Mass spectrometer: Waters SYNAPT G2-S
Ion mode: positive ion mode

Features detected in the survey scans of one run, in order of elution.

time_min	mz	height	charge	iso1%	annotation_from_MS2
7.43	536.235	3.7e3	-	-
7.43	352.157	3.7e3	-	-
7.43	533.323	3.5e3	-	-
7.43	427.283	3.4e3	-	-
7.43	260.594	3.2e3	-	-
7.43	481.238	3.1e3	2	59
7.43	368.188	3.0e3	-	-
7.43	420.218	2.9e3	-	-
7.43	208.064	2.7e3	-	-
7.43	803.905	2.7e3	2	100
7.43	500.213	2.6e3	-	-
7.43	817.904	2.6e3	2	79
7.51	473.325	9.6e4	1	30
7.51	455.314	8.4e4	1	31	C29H43O4+
7.51	437.304	4.3e4	-	-
7.51	411.325	3.3e4	-	-
7.51	439.319	2.9e4	1	29
7.51	467.314	1.7e4	-	-
7.51	485.324	1.3e4	-	-
7.51	421.308	9.9e3	1	35
7.51	199.148	9.3e3	-	-
7.51	185.132	7.7e3	-	-
7.51	173.133	7.0e3	-	-
7.51	187.148	6.7e3	-	-
7.51	245.153	6.5e3	-	-
7.51	201.164	6.3e3	-	-
7.51	175.148	4.7e3	-	-
7.51	449.304	4.6e3	-	-
7.51	247.169	3.8e3	-	-
7.51	191.143	3.4e3	-	-
7.51	289.179	3.0e3	-	-
7.51	189.164	2.9e3	-	-
7.51	156.093	2.7e3	-	-
7.51	273.184	2.7e3	-	-
7.57	355.263	2.3e5	1	24
7.57	431.275	8.6e4	-	-
7.57	277.141	1.6e4	-	-
7.57	233.154	6.5e3	-	-
7.65	503.334	8.2e3	-	-
7.65	413.304	5.7e3	-	-
7.65	279.156	4.5e3	-	-
7.71	405.187	1.8e4	-	-
7.71	497.322	1.3e4	-	-
7.71	387.178	4.9e3	-	-
7.77	595.284	5.1e3	1	31
7.77	523.299	4.0e3	-	-
7.77	504.271	3.7e3	1	43
7.77	669.324	3.5e3	-	-
7.77	313.273	3.1e3	1	33
7.77	375.178	2.7e3	-	-
7.77	511.280	2.6e3	-	-
7.86	437.304	3.8e4	1	33
7.86	455.314	3.2e4	1	30	C29H43O4+
7.86	389.192	1.6e4	-	-
7.86	655.343	9.6e3	-	-
7.86	425.304	8.2e3	1	33
7.86	335.220	5.5e3	-	-
7.86	133.064	4.5e3	-	-
7.86	275.163	3.8e3	-	-
7.92	445.294	5.7e4	1	28
7.92	483.309	4.0e4	-	-
7.92	501.320	1.4e4	-	-
7.92	411.289	9.4e3	-	-
7.92	447.306	7.7e3	-	-
7.92	429.299	6.4e3	-	-
7.92	319.227	6.1e3	-	-
7.92	466.301	5.9e3	-	-
7.92	359.219	5.2e3	1	25
7.92	341.209	4.9e3	-	-
7.92	449.324	4.6e3	-	-
7.92	269.226	4.2e3	-	-
7.92	469.290	4.2e3	-	-
7.92	263.163	3.3e3	-	-
7.92	555.291	3.2e3	-	-
7.92	431.314	3.0e3	-	-
8.00	469.293	5.6e3	-	-
8.00	391.172	4.8e3	-	-
8.00	115.964	4.3e3	-	-
8.00	301.216	3.9e3	-	-
8.06	437.192	5.5e4	-	-
8.06	139.988	9.7e3	-	-
8.06	570.281	9.3e3	-	-
8.06	415.210	7.3e3	-	-
8.06	100.957	5.9e3	-	-
8.06	397.310	5.8e3	-	-
8.06	141.984	4.4e3	-	-
8.06	361.164	4.1e3	-	-
8.06	415.320	3.9e3	-	-
8.14	425.343	8.5e3	-	-
8.14	393.311	4.8e3	-	-
8.14	277.142	3.6e3	-	-
8.20	500.276	4.4e5	-	-	LPE 20:5, C25H42NO7P [M+H]+
8.20	542.322	3.8e5	-	-
8.20	359.258	3.0e5	-	-
8.20	345.167	2.2e5	-	-
8.20	565.309	2.1e4	-	-
8.20	343.224	7.1e3	-	-
8.20	267.210	5.6e3	-	-
8.20	315.192	5.1e3	-	-
8.20	303.231	3.5e3	-	-
8.27	518.322	2.0e5	-	-
8.27	540.305	3.3e4	-	-
8.27	285.221	4.5e3	-	-
8.27	500.310	4.4e3	-	-
8.27	441.335	4.0e3	-	-
8.27	337.235	3.6e3	-	-
8.35	516.305	4.7e4	1	26
8.35	464.281	2.7e4	-	-	C26H42NO4S+
8.35	643.283	1.2e4	1	34
8.35	623.315	8.7e3	1	31
8.35	786.502	7.9e3	-	-
8.35	583.321	7.7e3	1	36
8.35	522.284	5.5e3	-	-
8.35	457.232	5.2e3	-	-
8.35	546.281	4.9e3	-	-
8.35	621.300	4.2e3	-	-
8.35	317.210	3.9e3	-	-
8.35	492.307	3.8e3	-	-
8.35	571.284	3.6e3	-	-
8.35	401.192	3.3e3	-	-
8.41	359.240	3.6e4	-	-
8.41	409.309	5.0e3	-	-
8.41	482.292	2.8e3	-	-
8.49	526.291	1.5e6	-	-	LPE 22:6, C27H44NO7P [M+H]+
8.49	385.273	1.0e6	1	24
8.49	509.285	7.5e3	-	-
8.49	568.267	3.1e3	-	-
8.56	520.339	5.2e6	-	-	LPC 18:2, C26H50NO7P [M+H]+
8.56	544.338	3.2e6	1	28
8.56	542.320	7.9e5	1	25	C26H50NO7P [M+Na]+
8.56	184.074	7.9e5	1	5
8.56	566.320	3.9e5	1	26	C28H50NNaO7P+
8.56	502.291	1.6e5	1	26
8.56	361.273	1.5e5	1	23
8.56	558.294	5.5e4	-	-
8.56	337.273	2.6e4	1	23
8.56	125.000	2.2e4	-	-
8.56	240.099	1.4e4	-	-
8.56	572.296	4.9e3	-	-
8.56	269.226	4.5e3	-	-
8.64	478.291	9.3e4	-	-
8.64	483.247	6.4e4	-	-
8.64	104.107	3.3e4	-	-
8.64	548.297	1.7e4	-	-
8.70	533.364	1.7e5	-	-
8.70	621.416	1.6e5	-	-
8.70	709.468	5.7e4	-	-
8.70	623.314	7.2e3	-	-
8.70	319.225	4.0e3	-	-
8.77	568.336	3.7e5	1	27
8.77	401.286	2.4e5	1	20
8.77	445.312	2.2e5	1	22
8.77	357.260	1.9e5	-	-
8.77	489.338	1.6e5	1	25
8.77	508.338	1.2e5	-	-
8.77	313.234	8.6e4	-	-
8.77	505.312	2.7e4	1	25
8.77	504.307	2.6e4	-	-
8.77	423.330	1.9e4	-	-
8.77	708.406	1.8e4	1	38
8.77	269.209	1.6e4	-	-
8.77	461.286	1.6e4	-	-
8.77	643.283	1.0e4	-	-
8.77	666.359	6.6e3	-	-
8.77	674.401	4.9e3	-	-
8.77	124.965	3.3e3	-	-
8.77	757.557	2.6e3	-	-
8.85	303.231	1.1e5	-	-	C20H31O2+
8.85	576.328	2.3e4	-	-
8.85	690.393	2.0e4	1	40
8.85	780.426	1.2e4	-	-
8.85	724.401	1.0e4	-	-
8.85	267.211	7.7e3	-	-
8.85	670.389	7.7e3	-	-
8.85	722.419	6.4e3	-	-
8.85	782.442	5.8e3	1	39
8.85	794.442	5.5e3	-	-
8.85	317.209	5.3e3	-	-
8.85	764.431	5.2e3	1	38
8.85	738.379	4.7e3	-	-
8.85	767.520	3.7e3	-	-
8.91	496.339	7.3e6	1	38	LPC 16:0, C24H50NO7P [M+H]+
8.91	518.320	9.3e5	1	23	C24H50NNaO7P+
8.91	454.292	4.9e5	-	-	LPE 16:0, C21H44NO7P [M+H]+
8.91	478.328	2.8e5	1	25	C24H49NO6P+
8.91	436.281	1.7e5	-	-
8.91	313.273	1.4e5	-	-
8.91	104.107	1.0e5	-	-
8.91	534.294	8.4e4	-	-
8.91	738.417	4.6e3	-	-
8.91	766.448	3.0e3	-	-
9.00	610.332	1.1e4	-	-
9.00	820.456	7.1e3	-	-
9.00	680.409	5.8e3	-	-
9.00	706.389	4.8e3	1	38
9.00	778.412	4.7e3	-	-
9.00	842.436	3.8e3	-	-
9.00	776.435	3.2e3	-	-
9.00	720.405	3.2e3	-	-
9.00	722.383	3.0e3	-	-
